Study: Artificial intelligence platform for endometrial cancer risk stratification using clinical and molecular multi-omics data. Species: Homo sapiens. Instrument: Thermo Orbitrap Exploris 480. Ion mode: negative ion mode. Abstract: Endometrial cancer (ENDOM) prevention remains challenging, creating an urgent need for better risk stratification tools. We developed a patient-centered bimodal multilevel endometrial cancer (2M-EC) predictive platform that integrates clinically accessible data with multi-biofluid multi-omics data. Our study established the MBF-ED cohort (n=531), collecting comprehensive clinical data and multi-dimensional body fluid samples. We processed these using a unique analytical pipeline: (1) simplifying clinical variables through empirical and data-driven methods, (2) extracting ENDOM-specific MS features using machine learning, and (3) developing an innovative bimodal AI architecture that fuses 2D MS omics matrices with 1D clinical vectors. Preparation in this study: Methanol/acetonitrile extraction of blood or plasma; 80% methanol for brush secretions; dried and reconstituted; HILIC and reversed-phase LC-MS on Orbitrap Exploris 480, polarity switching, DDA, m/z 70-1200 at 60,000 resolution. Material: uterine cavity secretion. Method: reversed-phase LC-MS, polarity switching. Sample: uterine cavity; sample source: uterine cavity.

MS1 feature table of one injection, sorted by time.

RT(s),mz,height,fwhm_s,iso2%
370,197.020,1.2e6,3,-
370,554.217,1.0e6,4,-
370,376.115,9.5e5,4,-
370,126.996,8.7e5,5,-
370,469.029,5.4e5,74,-
370,197.118,4.9e5,5,-
370,259.155,4.7e5,4,-
370,442.207,4.5e5,4,-
371,269.130,1.2e6,8,-
371,539.250,8.3e5,4,-
371,464.301,4.5e5,4,-
371,83.025,2.4e6,11,-
371,421.060,9.7e5,4,-
371,415.151,4.3e5,7,-
372,459.141,2.0e6,6,-
372,315.125,7.2e5,6,-
372,613.230,6.1e5,5,-
372,211.061,6.0e5,7,-
372,255.051,4.8e5,5,-
373,335.101,1.7e6,5,-
373,443.171,1.3e6,4,-
373,263.129,1.1e6,4,-
373,240.913,7.8e5,5,-
373,242.910,6.9e5,3,-
373,268.068,4.4e5,3,-
373,213.023,4.1e6,4,-
373,159.103,1.1e6,4,-
373,225.077,9.9e5,4,-
373,259.028,8.9e5,4,-
373,337.039,8.5e5,4,-
373,335.649,6.3e5,7,-
373,271.155,5.5e5,5,-
374,266.018,4.5e6,8,-
375,583.256,1.9e6,4,9
376,322.980,8.4e5,4,-
377,215.129,4.4e6,4,-
377,484.733,1.9e6,6,-
377,237.111,7.8e5,4,-
377,329.114,5.7e5,5,-
378,259.010,1.4e6,9,-
378,319.106,1.2e6,4,-
378,297.124,5.3e5,5,-
379,171.139,4.1e6,3,-
379,443.171,1.5e6,6,-
379,163.076,6.7e5,4,-
379,468.177,6.2e5,4,-
379,464.182,4.9e5,5,-
380,183.103,1.1e6,5,-
381,663.231,1.3e6,6,-
381,221.082,8.4e5,7,-
381,415.197,5.1e5,3,-
381,685.212,4.9e5,5,-
381,231.064,4.3e6,3,-
381,264.158,2.8e6,4,-
381,775.679,1.1e6,4,-
381,629.225,1.1e6,5,-
381,234.038,8.6e5,3,-
381,217.048,4.3e5,3,-
382,324.179,9.7e5,4,-
382,225.150,9.7e5,4,-
382,386.212,5.7e5,5,-
382,1137.616,4.4e5,3,-
383,226.181,6.5e5,4,-
383,316.188,5.9e5,4,-
383,289.169,4.9e5,3,-
383,615.246,8.4e5,8,-
383,545.204,7.9e5,9,-
385,385.169,8.9e5,5,-
385,166.051,6.0e5,5,-
385,491.741,5.2e5,3,-
385,227.129,1.6e6,8,-
385,183.139,5.8e5,6,-
386,319.106,1.2e6,4,-
386,297.124,9.1e5,4,-
386,173.118,4.9e5,5,-
386,522.190,4.3e5,4,-
387,116.928,4.5e6,4,-
387,121.029,3.8e6,5,-
387,435.164,2.5e6,3,-
387,177.128,1.8e6,3,-
387,438.138,1.8e6,4,-
387,301.119,1.2e6,5,-
387,673.186,8.6e5,5,-
387,587.215,7.2e5,4,-
387,517.167,4.4e5,3,-
387,679.262,2.7e6,5,10
387,437.055,2.2e6,5,-
387,427.151,1.2e6,8,-
387,219.077,5.2e5,5,-
388,383.161,3.9e6,9,-
388,701.244,1.4e6,5,-
388,213.150,7.7e5,4,-
388,267.114,6.1e5,4,-
388,648.239,5.0e5,5,-
388,464.301,5.0e5,4,-
389,369.174,3.9e6,5,5
389,121.029,3.7e6,13,-
389,174.002,5.0e5,25,-
389,327.181,4.5e5,4,-
389,413.200,3.5e6,4,-
